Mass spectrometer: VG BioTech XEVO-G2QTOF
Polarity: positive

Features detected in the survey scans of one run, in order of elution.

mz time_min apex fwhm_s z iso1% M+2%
317.205 5.40 3.2e2 12 - - -
147.119 5.40 1.9e2 13 - - -
483.244 5.40 1.5e2 23 - - -
341.274 5.40 1.2e2 15 - - -
323.257 5.42 5.1e2 15 - - -
1133.333 5.42 4.6e2 8 1 55 92
1055.375 5.42 4.1e2 8 - - -
586.220 5.42 3.8e2 14 - - -
1290.319 5.42 3.1e2 9 - - -
177.164 5.42 3.1e2 16 - - -
1035.373 5.42 3.0e2 10 - - -
121.102 5.42 2.3e2 22 - - -
189.166 5.42 1.7e2 21 - - -
303.233 5.42 1.7e2 10 - - -
1266.331 5.42 1.3e2 12 - - -
481.190 5.47 3.5e2 14 - - -
586.235 5.50 5.4e2 13 - - -
627.282 5.50 3.4e2 15 - - -
173.131 5.50 2.5e2 18 - - -
145.048 5.50 2.3e2 8 - - -
591.147 5.50 1.6e2 9 - - -
247.171 5.52 5.3e2 7 - - -
644.259 5.52 3.6e2 7 - - -
628.149 5.52 2.9e2 14 - - -
339.107 5.52 2.8e2 12 - - -
676.248 5.52 2.6e2 5 - - -
287.240 5.52 2.3e2 6 - - -
535.293 5.52 1.9e2 12 - - -
541.251 5.52 1.7e2 13 - - -
139.113 5.52 1.4e2 11 - - -
557.235 5.52 1.2e2 8 - - -
621.198 5.54 6.0e2 6 - - -
628.181 5.54 2.3e2 4 - - -
630.261 5.56 3.7e2 8 - - -
233.191 5.56 1.6e2 14 - - -
143.108 5.56 1.2e2 16 - - -
225.148 5.60 3.4e2 4 - - -
491.181 5.60 3.3e2 21 - - -
583.242 5.60 1.8e2 12 - - -
543.185 5.60 1.5e2 9 - - -
633.280 5.60 1.4e2 10 - - -
524.264 5.61 3.6e2 8 - - -
661.395 5.61 2.2e2 4 - - -
355.098 5.61 2.1e2 9 - - -
207.063 5.61 2.0e2 10 - - -
723.358 5.61 1.8e2 8 - - -
130.006 5.61 1.7e2 5 - - -
852.412 5.61 1.4e2 18 - - -
287.232 5.61 1.4e2 8 - - -
677.224 5.62 6.3e2 4 - - -
602.280 5.62 6.3e2 4 - - -
579.192 5.62 5.6e2 12 1 29 -
712.188 5.62 3.7e2 3 - - -
643.265 5.62 2.5e2 9 - - -
1296.509 5.62 2.1e2 4 - - -
645.396 5.62 1.4e2 16 - - -
449.107 5.63 5.4e2 41 - - -
677.247 5.63 4.3e2 7 - - -
657.228 5.63 3.4e2 4 - - -
719.283 5.63 3.0e2 3 - - -
567.226 5.63 2.6e2 6 1 38 -
153.126 5.63 2.3e2 11 - - -
465.182 5.63 2.3e2 11 - - -
209.114 5.63 1.4e2 4 - - -
111.019 5.64 4.4e2 6 - - -
1347.439 5.64 4.0e2 3 1 46 -
337.238 5.64 2.2e2 3 - - -
1295.470 5.65 1.9e2 4 - - -
485.141 5.65 1.5e2 3 - - -
186.955 5.65 1.5e2 8 - - -
1289.173 5.66 3.7e2 3 3 265 -
967.622 5.66 3.2e2 3 - - -
704.279 5.66 3.0e2 3 - - -
1295.171 5.66 2.5e2 3 - - -
968.362 5.66 2.0e2 3 - - -
629.268 5.66 1.2e2 8 - - -
1290.834 5.67 4.2e2 4 - - -
1291.164 5.67 3.7e2 2 - - -
325.276 5.67 2.7e2 3 - - -
628.252 5.67 2.4e2 7 - - -
686.262 5.67 1.9e2 3 - - -
130.967 5.67 1.8e2 6 - - -
164.037 5.67 1.8e2 12 - - -
183.134 5.67 1.3e2 7 - - -
549.215 5.67 6.4e2 7 - - -
307.263 5.67 5.6e2 8 - - -
648.280 5.67 4.5e2 7 - - -
565.204 5.67 3.1e2 9 - - -
158.000 5.67 2.8e2 6 - - -
110.019 5.67 2.2e2 3 - - -
652.306 5.67 1.6e2 7 - - -
704.249 5.69 5.2e2 7 - - -
525.279 5.69 4.7e2 8 - - -
541.209 5.69 4.5e2 8 - - -
343.286 5.69 4.0e2 4 - - -
620.297 5.69 3.1e2 13 - - -
550.206 5.69 3.0e2 6 - - -
628.264 5.69 2.9e2 8 - - -
551.224 5.69 1.9e2 3 - - -
626.269 5.69 1.3e2 8 - - -
